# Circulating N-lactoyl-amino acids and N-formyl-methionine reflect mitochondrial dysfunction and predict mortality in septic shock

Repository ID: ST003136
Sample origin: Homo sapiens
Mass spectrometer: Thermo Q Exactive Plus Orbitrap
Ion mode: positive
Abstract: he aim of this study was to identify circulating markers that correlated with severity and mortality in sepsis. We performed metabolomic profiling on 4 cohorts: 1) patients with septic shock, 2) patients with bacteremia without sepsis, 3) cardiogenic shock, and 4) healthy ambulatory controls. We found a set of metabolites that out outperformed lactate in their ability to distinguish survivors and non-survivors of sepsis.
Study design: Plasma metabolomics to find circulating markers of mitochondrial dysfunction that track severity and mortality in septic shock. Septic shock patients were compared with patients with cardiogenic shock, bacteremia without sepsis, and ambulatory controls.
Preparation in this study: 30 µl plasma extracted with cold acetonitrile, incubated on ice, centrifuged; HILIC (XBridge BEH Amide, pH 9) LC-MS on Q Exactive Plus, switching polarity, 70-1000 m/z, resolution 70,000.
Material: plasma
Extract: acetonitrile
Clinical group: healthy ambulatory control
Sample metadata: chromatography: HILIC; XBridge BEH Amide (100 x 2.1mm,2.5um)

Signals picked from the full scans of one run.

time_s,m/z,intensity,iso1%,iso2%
244,155.974,3.8e5,-,-
244,431.168,2.6e5,-,-
244,701.203,2.5e5,-,-
244,218.092,2.1e5,-,-
244,117.057,2.1e5,-,-
244,143.073,2.0e5,-,-
244,219.076,1.8e5,-,-
244,338.149,1.7e5,-,-
244,160.076,1.6e5,-,-
244,115.054,1.5e5,-,-
244,189.067,1.5e5,-,-
244,221.092,1.5e5,-,-
244,201.065,1.1e5,-,-
244,138.055,1.0e5,-,-
244,679.223,1.0e5,-,-
244,203.081,1.0e5,-,-
244,142.065,1.0e5,-,-
244,101.071,9.4e4,-,-
244,138.013,9.4e4,-,-
244,360.132,9.3e4,-,-
244,73.076,8.7e4,-,-
244,99.067,8.5e4,-,-
244,176.128,7.6e4,-,-
244,427.159,7.3e4,-,-
244,156.102,6.5e4,-,-
244,113.071,5.9e4,-,-
244,314.147,5.4e4,-,-
244,128.082,4.3e4,-,-
244,395.195,4.0e4,-,-
244,139.075,4.0e4,-,-
244,177.102,3.8e4,-,-
244,535.088,3.2e4,-,-
244,96.056,3.1e4,-,-
244,112.087,3.1e4,-,-
245,91.054,5.5e5,-,-
245,121.078,2.6e5,-,-
245,166.014,1.7e5,-,-
245,74.023,1.3e5,-,-
245,307.144,1.2e5,-,-
245,120.036,1.0e5,-,-
245,308.172,6.5e4,-,-
245,780.550,5.9e4,-,-
245,228.076,5.8e4,-,-
245,311.182,5.1e4,-,-
245,283.130,4.6e4,-,-
245,229.154,3.8e4,-,-
245,138.091,3.6e4,-,-
245,122.060,3.4e4,-,-
247,80.049,4.5e5,-,-
247,77.038,2.6e5,-,-
247,207.112,2.5e5,-,-
247,93.070,2.1e5,-,-
247,102.046,1.6e5,-,-
247,385.219,1.4e5,-,-
247,105.070,1.3e5,-,-
247,119.073,9.9e4,-,-
247,164.074,9.7e4,-,-
247,431.182,8.9e4,-,-
247,188.176,5.6e4,-,-
247,170.092,5.2e4,-,-
247,206.067,4.7e4,-,-
247,334.137,4.0e4,-,-
247,285.075,3.9e4,-,-
248,167.083,7.1e5,-,-
248,190.086,6.1e5,13,-
248,359.111,2.9e5,-,-
248,136.076,2.8e5,-,-
248,192.105,2.7e5,-,-
248,436.121,2.2e5,-,-
248,175.079,2.2e5,-,-
248,85.028,2.1e5,-,-
248,786.600,1.5e5,49,-
248,148.076,1.4e5,-,-
248,760.582,1.2e5,-,-
248,121.065,1.2e5,-,-
248,375.085,1.1e5,-,-
248,111.092,9.0e4,-,-
248,358.115,8.9e4,-,-
248,810.598,7.6e4,58,-
248,479.127,7.1e4,-,-
248,662.192,6.9e4,-,-
248,808.582,6.6e4,-,-
248,104.062,6.4e4,-,-
248,188.049,6.2e4,-,-
248,183.076,5.2e4,-,-
248,583.254,5.1e4,-,-
248,71.060,4.9e4,-,-
248,332.081,4.5e4,-,-
248,378.240,4.0e4,-,-
248,115.075,3.8e4,-,-
248,147.113,3.7e4,-,-
248,147.121,2.9e4,-,-
249,144.102,5.8e5,-,-
249,94.065,4.6e5,-,-
249,220.064,4.0e5,-,-
249,253.056,3.5e5,-,-
249,397.111,2.2e5,-,-
249,247.048,2.1e5,-,-
249,130.050,2.0e5,-,-
249,234.167,1.9e5,-,-
249,291.031,1.8e5,-,-
249,242.046,1.3e5,-,-
249,191.085,1.1e5,-,-
249,455.069,1.1e5,-,-
249,163.086,1.0e5,-,-
249,477.213,8.9e4,-,-
249,174.055,8.6e4,-,-
249,236.171,8.3e4,-,-
249,463.085,7.7e4,-,-
249,173.081,7.3e4,-,-
249,494.080,6.7e4,-,-
249,98.096,6.6e4,-,-
249,307.005,5.5e4,-,-
249,173.092,5.2e4,-,-
249,290.035,5.1e4,-,-
249,288.086,5.1e4,-,-
249,349.052,4.8e4,-,-
249,275.124,4.8e4,-,-
250,226.024,1.6e5,-,-
250,333.078,1.5e5,-,-
250,175.119,1.1e5,-,-
250,288.107,1.1e5,-,-
250,359.124,9.4e4,-,-
250,154.061,8.1e4,-,-
250,217.107,5.3e4,-,-
250,204.042,4.7e4,-,-
250,329.005,3.4e4,-,-
251,122.081,6.5e5,-,-
251,256.118,2.7e5,-,-
251,268.009,2.4e5,-,-
251,266.074,1.9e5,-,-
251,244.093,1.8e5,-,-
251,154.050,1.4e5,-,-
251,133.098,1.0e5,-,-
251,226.082,9.5e4,-,-
251,257.155,9.2e4,-,-
251,270.005,8.3e4,-,-
251,203.139,7.6e4,-,-
251,135.003,6.7e4,-,-
251,327.964,5.4e4,-,-
251,195.121,4.9e4,-,-
251,283.983,4.7e4,-,-
251,119.085,3.6e4,-,-
252,132.096,4.7e5,10,-
252,112.051,3.9e5,-,-
252,325.967,8.0e4,-,-
252,408.179,7.4e4,-,-
252,361.165,6.9e4,-,-
252,246.108,6.9e4,-,-
252,223.020,6.8e4,-,-
252,326.145,5.1e4,-,-
252,785.586,4.5e4,-,-
252,761.585,4.1e4,-,-
252,418.143,4.1e4,-,-
252,311.014,4.0e4,-,-
252,177.066,3.7e4,-,-
252,74.071,3.0e4,-,-
252,172.119,2.7e4,-,-
252,139.075,2.6e4,-,-
254,80.049,4.4e5,-,-
254,758.569,2.5e5,51,-
254,87.093,2.3e5,-,-
254,782.568,1.4e5,43,-
254,363.126,6.8e4,-,-
254,235.019,6.4e4,-,-
254,182.092,5.6e4,-,-
254,266.105,3.1e4,-,-
255,234.024,2.1e5,-,-
255,329.142,1.7e5,-,-
255,291.983,1.2e5,-,-
255,188.092,9.1e4,-,-
255,117.114,8.6e4,-,-
255,153.090,7.6e4,-,-
255,236.021,6.5e4,-,-
255,387.100,6.2e4,-,-
255,293.979,6.2e4,-,-
255,806.567,4.9e4,-,-
255,89.035,4.3e4,-,-
255,210.079,3.9e4,-,-
255,97.065,3.6e4,-,-
255,155.087,2.6e4,-,-
255,448.150,2.5e4,-,-
255,128.045,2.5e4,-,-
256,115.087,5.1e5,8,-
256,217.068,1.2e5,-,-
256,784.584,8.9e4,-,-
256,180.102,6.0e4,-,-
256,351.938,5.9e4,-,-
256,812.612,4.2e4,-,-
256,349.941,4.1e4,-,-
256,422.195,3.8e4,-,-
256,154.084,3.7e4,-,-
256,312.155,3.6e4,-,-
256,146.980,3.2e4,-,-
256,495.235,3.0e4,-,-
256,470.132,2.8e4,-,-
257,257.074,4.9e5,11,-
257,176.029,3.5e5,-,-
257,273.048,1.8e5,-,-
257,181.046,1.3e5,-,-
257,132.153,1.2e5,-,-
257,132.066,1.0e5,-,-
257,103.050,7.3e4,-,-
257,233.988,5.1e4,-,-
257,88.039,2.9e4,-,-
257,224.064,2.6e4,-,-
258,192.102,1.1e5,-,-
258,90.055,8.7e4,-,-
258,191.081,8.6e4,-,-
258,255.122,6.2e4,-,-
258,174.112,5.3e4,-,-
258,127.050,4.3e4,-,-
258,404.957,4.0e4,-,-
258,371.032,3.7e4,-,-
258,150.091,3.6e4,-,-
258,93.065,3.5e4,-,-
258,70.065,3.3e4,-,-
258,406.955,3.2e4,-,-
258,237.112,2.7e4,-,-
260,137.068,3.1e5,6,-
260,289.040,2.7e5,-,-
260,187.057,2.1e5,-,-
260,283.032,2.0e5,-,-
260,223.108,1.7e5,-,-
260,147.047,1.5e5,-,-
260,277.104,1.5e5,-,-
260,245.077,1.1e5,-,-
260,164.074,7.8e4,-,-
260,189.123,4.5e4,-,-
260,253.128,4.2e4,-,-
260,203.116,4.0e4,-,-
260,146.027,2.9e4,-,-
260,155.045,2.8e4,-,-
260,209.056,2.7e4,-,-
261,276.180,3.8e5,14,-
261,263.139,1.8e5,17,-
261,473.063,1.4e5,-,-
261,96.081,1.1e5,-,-
261,495.045,9.2e4,-,-
261,162.022,5.2e4,-,-
261,168.077,4.2e4,-,-
261,200.139,4.2e4,-,-
261,546.254,3.7e4,-,-
261,553.004,3.4e4,-,-
261,305.014,3.2e4,-,-
261,155.974,3.1e4,-,-
261,164.069,2.9e4,-,-
261,346.999,2.6e4,-,-
261,136.048,2.5e4,-,-
262,159.113,5.2e5,7,-
262,88.076,4.1e5,-,-
262,413.017,2.4e5,-,-
262,228.994,2.2e5,-,-
262,434.999,1.1e5,-,-
262,344.911,9.6e4,-,-
262,258.074,9.3e4,-,-
262,492.958,5.8e4,-,-
262,286.107,5.8e4,-,-
262,346.908,5.7e4,-,-
262,244.968,3.9e4,-,-
262,186.087,3.7e4,-,-
262,209.102,3.5e4,-,-
262,145.076,3.4e4,-,-
262,215.064,3.2e4,-,-
262,428.991,3.2e4,-,-
262,450.973,3.1e4,-,-
262,360.885,3.0e4,-,-
262,188.128,2.7e4,-,-
263,84.081,3.5e5,-,-
263,246.108,1.7e5,-,-
263,124.076,1.6e5,-,-
263,165.013,9.8e4,-,-
263,156.065,5.3e4,-,-
263,381.105,5.1e4,-,-
263,221.111,2.8e4,-,-
265,100.076,4.0e5,-,-
265,160.097,1.3e5,-,-
265,237.087,4.9e4,-,-
265,185.988,3.0e4,-,-
266,221.092,7.3e5,-,-
266,132.096,4.5e5,-,-
266,132.106,3.0e5,-,-
266,243.074,2.8e5,-,-
266,199.063,1.5e5,-,-
266,152.071,1.3e5,17,-
266,329.142,9.9e4,-,-
266,265.056,8.8e4,-,-
266,173.128,8.7e4,-,-
266,222.121,7.4e4,-,-
266,440.029,6.8e4,-,-
266,382.070,6.6e4,-,-
266,192.039,6.3e4,-,-
266,158.081,5.7e4,-,-
266,274.165,4.8e4,-,-
266,418.047,3.5e4,-,-
266,70.073,3.3e4,-,-
266,154.084,3.0e4,-,-
267,80.049,5.1e5,-,-
267,132.107,5.0e5,-,-
267,132.097,4.9e5,-,-
267,152.068,4.5e5,5,-
267,174.050,3.8e5,-,-
267,134.106,3.4e5,-,-
267,171.113,2.2e5,-,-
267,132.109,1.7e5,-,-
267,82.945,1.7e5,-,-
267,221.045,1.6e5,-,-
267,132.051,1.2e5,-,-
267,132.118,1.2e5,-,-
267,82.065,8.3e4,-,-
267,115.075,7.8e4,-,-
267,132.110,7.5e4,-,-
267,168.042,7.2e4,-,-
267,291.983,6.3e4,-,-
267,215.103,5.8e4,-,-
267,175.086,5.6e4,-,-
267,275.123,4.7e4,-,-
267,337.175,4.6e4,-,-
267,112.076,4.1e4,-,-
267,289.967,4.0e4,-,-
267,392.095,3.9e4,-,-
267,408.069,3.5e4,-,-
267,349.941,3.4e4,-,-
267,88.058,3.3e4,-,-
267,234.087,3.1e4,-,-
267,79.042,3.0e4,-,-
267,244.108,2.5e4,-,-
267,811.602,2.4e4,-,-
268,80.948,4.4e5,-,-
268,172.097,3.5e5,-,-
268,220.108,2.2e5,-,-
268,186.112,8.7e4,-,-
268,132.154,7.0e4,-,-
268,192.061,6.2e4,-,-
268,170.079,5.3e4,-,-
268,135.080,4.1e4,-,-
268,194.079,3.9e4,-,-
268,145.097,3.5e4,-,-
268,761.585,3.1e4,-,-
268,87.046,2.9e4,-,-
268,324.080,2.8e4,-,-
268,478.196,2.6e4,-,-
268,162.907,2.6e4,-,-
268,169.097,2.5e4,-,-
270,88.076,6.3e5,5,-
270,192.123,3.9e5,8,-
270,206.040,2.1e5,-,-
270,277.116,9.3e4,-,-
270,198.974,8.4e4,-,-
270,162.112,7.6e4,-,-
270,353.192,6.7e4,-,-
270,255.134,5.7e4,-,-
270,585.269,4.1e4,-,-
270,237.123,4.0e4,-,-
270,155.010,3.9e4,-,-
270,120.066,3.7e4,-,-
270,258.069,3.6e4,-,-
270,98.984,3.1e4,-,-
271,204.087,3.6e5,12,-
271,104.992,2.3e5,-,-
271,162.076,1.8e5,-,-
271,186.076,1.7e5,-,-
271,138.055,1.3e5,-,-
271,179.029,9.8e4,-,-
271,192.102,9.0e4,-,-
271,213.063,4.0e4,-,-
271,117.066,3.9e4,-,-
271,302.038,3.6e4,-,-
271,279.031,3.5e4,-,-
272,146.081,7.2e5,-,-
272,262.038,5.6e5,7,-
272,114.055,5.4e5,-,-
272,260.053,5.1e5,10,-
272,168.063,4.9e5,-,-
272,132.066,3.7e5,-,-
272,154.047,1.9e5,-,-
272,184.058,1.7e5,-,-
272,129.102,1.6e5,-,-
272,170.117,1.6e5,-,-
272,147.022,1.4e5,-,-
272,128.071,1.4e5,-,-
272,188.049,1.2e5,-,-
272,230.139,7.9e4,-,-
272,121.040,5.6e4,-,-
272,187.057,4.6e4,-,-
272,289.071,3.6e4,-,-
272,147.076,3.4e4,-,-
272,154.086,3.1e4,-,-
272,222.112,3.0e4,-,-
272,399.346,2.9e4,-,-
272,367.898,2.6e4,-,-
272,195.088,2.5e4,-,-
273,102.055,6.7e5,6,-
273,162.014,6.2e5,-,-
273,102.037,3.0e5,-,-
273,204.044,2.8e5,-,-
273,85.028,2.7e5,-,-
273,87.026,2.4e5,-,-
273,75.055,2.0e5,-,-
273,243.139,9.9e4,-,-
